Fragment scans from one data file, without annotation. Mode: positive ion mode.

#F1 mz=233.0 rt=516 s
[177.0, 3];[191.8, 100];[194.8, 1];[209.8, 11];[215.0, 2];[217.9, 14]

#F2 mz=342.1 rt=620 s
[126.9, 1];[144.0, 3];[162.0, 100]

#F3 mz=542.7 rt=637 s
[290.8, 12];[374.7, 7];[458.5, 100]

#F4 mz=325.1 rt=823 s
[126.9, 3];[144.9, 3];[162.9, 6];[204.1, 2];[212.1, 3];[252.9, 3];[258.3, 2];[259.0, 3];[268.2, 100];[269.2, 39];[271.0, 10];[288.3, 8];[289.0, 25];[307.2, 4]

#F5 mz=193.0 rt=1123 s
[146.9, 7];[174.9, 100]

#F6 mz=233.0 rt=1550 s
[176.9, 2];[191.8, 100];[194.9, 2];[209.8, 12];[215.1, 2];[217.9, 12]

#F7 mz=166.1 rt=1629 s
[119.9, 100];[149.0, 5]

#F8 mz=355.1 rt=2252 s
[145.0, 3];[163.0, 100]

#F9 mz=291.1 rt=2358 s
[122.9, 100];[139.0, 99];[147.0, 7];[151.0, 27];[165.0, 48];[169.1, 2];[200.9, 4];[249.1, 3];[250.0, 1];[263.3, 1];[273.0, 27]

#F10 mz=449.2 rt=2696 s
[287.1, 100];[403.2, 3];[431.2, 1]

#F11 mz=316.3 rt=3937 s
[95.0, 2];[137.1, 2];[233.2, 2];[239.2, 3];[245.2, 2];[250.3, 2];[251.2, 2];[262.3, 5];[263.3, 3];[267.2, 2];[268.4, 2];[280.3, 58];[281.1, 2];[298.3, 100]

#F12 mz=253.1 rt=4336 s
[129.0, 3];[135.0, 3];[137.0, 3];[151.0, 60];[152.1, 4];[167.1, 3];[169.0, 3];[177.1, 7];[211.1, 3];[217.2, 11];[225.1, 13];[235.2, 24];[238.2, 9];[253.1, 100]

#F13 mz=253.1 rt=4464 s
[129.0, 4];[151.0, 62];[152.0, 7];[167.1, 3];[179.2, 2];[185.0, 2];[189.2, 2];[196.9, 4];[211.1, 2];[217.2, 3];[225.2, 4];[235.2, 10];[238.2, 7];[253.1, 100]

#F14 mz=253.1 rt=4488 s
[129.0, 5];[135.1, 2];[151.0, 61];[152.1, 2];[169.1, 2];[179.0, 2];[197.2, 4];[217.3, 4];[225.1, 5];[235.2, 12];[238.1, 9];[239.1, 4];[244.3, 2];[253.1, 100]

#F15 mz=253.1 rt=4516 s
[128.9, 5];[151.0, 60];[152.0, 4];[157.2, 2];[161.2, 2];[175.2, 2];[179.3, 2];[183.2, 2];[211.0, 2];[217.3, 6];[225.4, 6];[235.2, 21];[238.1, 10];[253.1, 100]

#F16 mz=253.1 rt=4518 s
[121.1, 2];[129.0, 5];[150.9, 53];[152.0, 4];[153.1, 1];[154.0, 1];[179.1, 2];[184.9, 2];[197.0, 2];[217.3, 4];[225.2, 6];[235.1, 11];[238.0, 8];[253.1, 100]

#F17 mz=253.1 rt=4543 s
[95.0, 2];[128.9, 4];[133.0, 1];[135.2, 2];[151.0, 55];[151.9, 2];[167.0, 1];[197.2, 4];[211.2, 2];[217.1, 4];[225.1, 7];[235.1, 12];[238.0, 6];[253.1, 100]

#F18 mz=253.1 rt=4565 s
[129.0, 6];[150.9, 63];[151.9, 4];[165.1, 3];[167.0, 3];[179.1, 3];[185.1, 3];[197.2, 3];[217.2, 5];[225.1, 8];[235.2, 11];[238.1, 13];[244.1, 2];[253.1, 100]

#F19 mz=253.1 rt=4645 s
[95.0, 3];[103.0, 2];[128.9, 5];[133.0, 4];[151.0, 66];[152.1, 5];[169.1, 3];[179.1, 5];[197.0, 3];[217.1, 8];[225.1, 9];[235.1, 13];[238.1, 11];[253.1, 100]

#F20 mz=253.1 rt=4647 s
[94.9, 4];[128.9, 4];[135.1, 4];[151.0, 59];[152.1, 5];[165.0, 4];[179.1, 5];[195.1, 4];[197.1, 5];[217.2, 8];[225.2, 10];[235.2, 19];[238.2, 12];[253.1, 100]

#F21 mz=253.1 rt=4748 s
[105.0, 2];[129.0, 5];[135.2, 2];[141.1, 3];[150.9, 56];[152.1, 5];[169.2, 2];[179.2, 3];[197.0, 4];[217.2, 8];[225.1, 7];[235.2, 23];[238.1, 10];[253.1, 100]

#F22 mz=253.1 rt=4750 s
[97.0, 4];[128.9, 11];[137.2, 4];[151.0, 66];[152.0, 3];[179.0, 3];[197.0, 9];[209.1, 4];[217.2, 5];[225.2, 12];[226.0, 3];[235.1, 21];[238.1, 11];[253.1, 100]

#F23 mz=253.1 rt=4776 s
[129.0, 7];[133.0, 3];[141.0, 3];[151.0, 69];[152.0, 4];[179.1, 4];[197.1, 4];[217.1, 8];[225.1, 9];[235.2, 30];[238.0, 5];[239.1, 4];[243.9, 4];[253.1, 100]

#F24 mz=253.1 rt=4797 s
[103.0, 4];[123.1, 2];[129.0, 6];[151.0, 57];[152.0, 4];[193.0, 3];[197.2, 5];[210.9, 3];[217.2, 11];[225.1, 11];[235.1, 19];[238.1, 9];[244.2, 3];[253.1, 100]

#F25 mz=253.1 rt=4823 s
[129.0, 3];[151.0, 50];[151.9, 4];[169.0, 2];[179.0, 2];[193.2, 2];[195.1, 3];[197.1, 6];[207.1, 3];[217.2, 10];[225.1, 6];[235.1, 23];[238.2, 8];[253.1, 100]

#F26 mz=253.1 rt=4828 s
[95.0, 3];[128.9, 4];[151.0, 53];[152.0, 4];[171.1, 2];[175.1, 2];[195.2, 2];[197.1, 3];[211.3, 3];[217.2, 6];[225.0, 8];[235.2, 20];[238.1, 10];[253.1, 100]

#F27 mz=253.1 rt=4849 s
[122.9, 3];[129.0, 4];[147.0, 3];[151.0, 52];[151.9, 6];[155.1, 2];[179.1, 2];[197.2, 5];[217.2, 8];[225.2, 7];[226.1, 2];[235.1, 26];[238.2, 13];[253.1, 100]

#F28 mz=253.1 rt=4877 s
[109.0, 3];[129.0, 5];[141.0, 3];[151.0, 56];[152.0, 5];[195.1, 3];[197.2, 5];[207.1, 4];[210.9, 4];[217.1, 10];[225.2, 11];[235.2, 24];[238.1, 6];[253.1, 100]

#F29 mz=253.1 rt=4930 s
[95.0, 4];[111.1, 4];[122.9, 4];[129.0, 5];[150.9, 57];[167.1, 5];[169.0, 4];[177.3, 4];[197.2, 3];[217.2, 12];[225.2, 11];[235.2, 38];[238.0, 8];[253.1, 100]

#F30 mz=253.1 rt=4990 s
[95.0, 4];[129.0, 6];[151.0, 58];[152.1, 6];[177.2, 7];[179.0, 5];[195.1, 5];[197.1, 6];[211.1, 6];[217.2, 9];[225.1, 13];[235.1, 40];[238.1, 10];[253.1, 100]

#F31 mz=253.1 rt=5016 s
[95.0, 7];[123.1, 6];[129.0, 6];[140.9, 6];[151.0, 67];[152.0, 9];[167.0, 6];[197.1, 22];[207.1, 7];[217.1, 15];[225.1, 15];[235.2, 45];[238.0, 7];[253.1, 100]

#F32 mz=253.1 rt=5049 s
[95.0, 4];[109.1, 5];[150.9, 68];[155.0, 4];[169.1, 5];[195.0, 6];[197.1, 7];[207.1, 5];[211.0, 4];[217.1, 13];[225.2, 17];[235.1, 49];[238.1, 13];[253.1, 100]

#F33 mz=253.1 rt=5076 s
[95.0, 6];[109.0, 8];[129.0, 8];[135.1, 5];[137.1, 4];[150.9, 51];[197.1, 8];[207.1, 5];[211.0, 7];[217.2, 12];[225.1, 20];[235.2, 42];[238.1, 9];[253.1, 100]

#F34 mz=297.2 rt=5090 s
[109.0, 2];[120.9, 2];[183.1, 3];[197.2, 4];[211.1, 3];[221.1, 2];[225.2, 2];[233.2, 3];[237.3, 5];[239.2, 12];[243.3, 4];[251.1, 3];[261.1, 3];[279.2, 100]

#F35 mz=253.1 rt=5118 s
[95.0, 6];[129.0, 9];[151.0, 62];[154.9, 8];[169.1, 7];[179.2, 6];[195.0, 5];[197.0, 6];[211.1, 12];[217.1, 17];[225.2, 12];[235.2, 45];[238.0, 9];[253.1, 100]

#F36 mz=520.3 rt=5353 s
[184.0, 100];[502.4, 49];[503.4, 2]

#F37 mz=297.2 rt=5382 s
[95.0, 2];[97.1, 2];[109.0, 2];[123.0, 3];[139.1, 5];[153.1, 3];[197.2, 4];[203.1, 3];[221.3, 5];[237.3, 10];[239.2, 20];[255.2, 3];[261.2, 5];[279.2, 100]

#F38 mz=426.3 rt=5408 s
[130.9, 10];[187.3, 15];[220.0, 16];[270.3, 10];[293.2, 10];[325.1, 14];[330.5, 15];[339.3, 34];[341.0, 25];[385.9, 32];[390.2, 14];[398.4, 26];[408.3, 100];[409.2, 20]

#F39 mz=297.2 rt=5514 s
[95.0, 2];[97.0, 2];[109.0, 2];[122.9, 2];[139.0, 6];[153.1, 3];[197.1, 5];[203.2, 3];[221.2, 6];[237.2, 4];[239.2, 8];[255.1, 2];[261.3, 4];[279.2, 100]

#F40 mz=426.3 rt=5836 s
[124.6, 10];[126.8, 16];[155.0, 10];[165.3, 11];[239.3, 20];[245.3, 16];[280.8, 18];[313.9, 22];[332.4, 13];[338.9, 22];[340.1, 12];[377.4, 12];[408.3, 100];[409.6, 27]

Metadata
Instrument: LTQ-FT
